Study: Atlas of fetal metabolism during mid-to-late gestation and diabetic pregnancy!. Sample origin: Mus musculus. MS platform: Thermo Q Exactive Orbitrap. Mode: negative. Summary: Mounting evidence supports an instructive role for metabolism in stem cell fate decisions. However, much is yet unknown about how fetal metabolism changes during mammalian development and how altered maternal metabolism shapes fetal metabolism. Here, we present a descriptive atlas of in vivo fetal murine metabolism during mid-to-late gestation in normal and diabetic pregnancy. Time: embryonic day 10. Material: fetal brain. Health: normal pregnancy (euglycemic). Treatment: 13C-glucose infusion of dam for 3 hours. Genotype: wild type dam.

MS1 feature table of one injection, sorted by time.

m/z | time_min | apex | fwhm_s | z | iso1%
378.885 | 16.67 | 1.6e5 | 31 | - | -
268.924 | 16.67 | 1.3e5 | 24 | - | -
237.931 | 16.67 | 1.3e5 | 21 | - | -
147.961 | 16.67 | 1.1e5 | 21 | - | -
246.942 | 16.67 | 1.0e5 | 21 | - | -
182.988 | 16.67 | 1.0e5 | 104 | - | -
567.800 | 16.67 | 9.8e4 | 21 | - | -
182.897 | 16.67 | 9.5e4 | 62 | - | -
356.903 | 16.67 | 9.5e4 | 21 | - | -
187.954 | 16.67 | 8.9e4 | 21 | - | -
726.746 | 16.67 | 8.7e4 | 14 | - | -
182.955 | 16.67 | 8.5e4 | 76 | - | -
160.963 | 16.67 | 7.8e4 | 27 | - | -
182.937 | 16.67 | 6.9e4 | 38 | - | -
165.972 | 16.67 | 6.5e4 | 21 | - | -
643.795 | 16.67 | 6.1e4 | 21 | - | -
253.927 | 16.67 | 5.6e4 | 24 | - | -
343.896 | 16.67 | 5.1e4 | 28 | - | -
100.971 | 16.67 | 4.7e4 | 38 | - | -
143.031 | 16.67 | 4.3e4 | 35 | - | -
885.691 | 16.67 | 4.3e4 | 14 | - | -
150.960 | 16.67 | 4.3e4 | 48 | - | -
183.024 | 16.67 | 4.2e4 | 21 | - | -
704.764 | 16.67 | 4.1e4 | 21 | - | -
84.989 | 16.67 | 3.8e4 | 28 | - | -
794.726 | 16.67 | 3.8e4 | 17 | - | -
134.972 | 16.67 | 3.8e4 | 31 | - | -
100.978 | 16.67 | 3.6e4 | 28 | - | -
99.041 | 16.67 | 3.6e4 | 31 | - | -
900.692 | 16.67 | 3.1e4 | 17 | - | -
292.908 | 16.67 | 2.9e4 | 49 | - | -
163.993 | 16.67 | 2.8e4 | 21 | - | -
190.954 | 16.67 | 2.8e4 | 14 | - | -
739.258 | 16.67 | 2.7e4 | 21 | 2 | 113
168.972 | 16.67 | 2.6e4 | 14 | - | -
99.005 | 16.67 | 2.4e4 | 21 | - | -
757.745 | 16.67 | 2.4e4 | 24 | - | -
673.764 | 16.73 | 1.7e5 | 17 | - | -
840.697 | 16.73 | 1.7e5 | 14 | - | -
620.782 | 16.73 | 1.5e5 | 21 | - | -
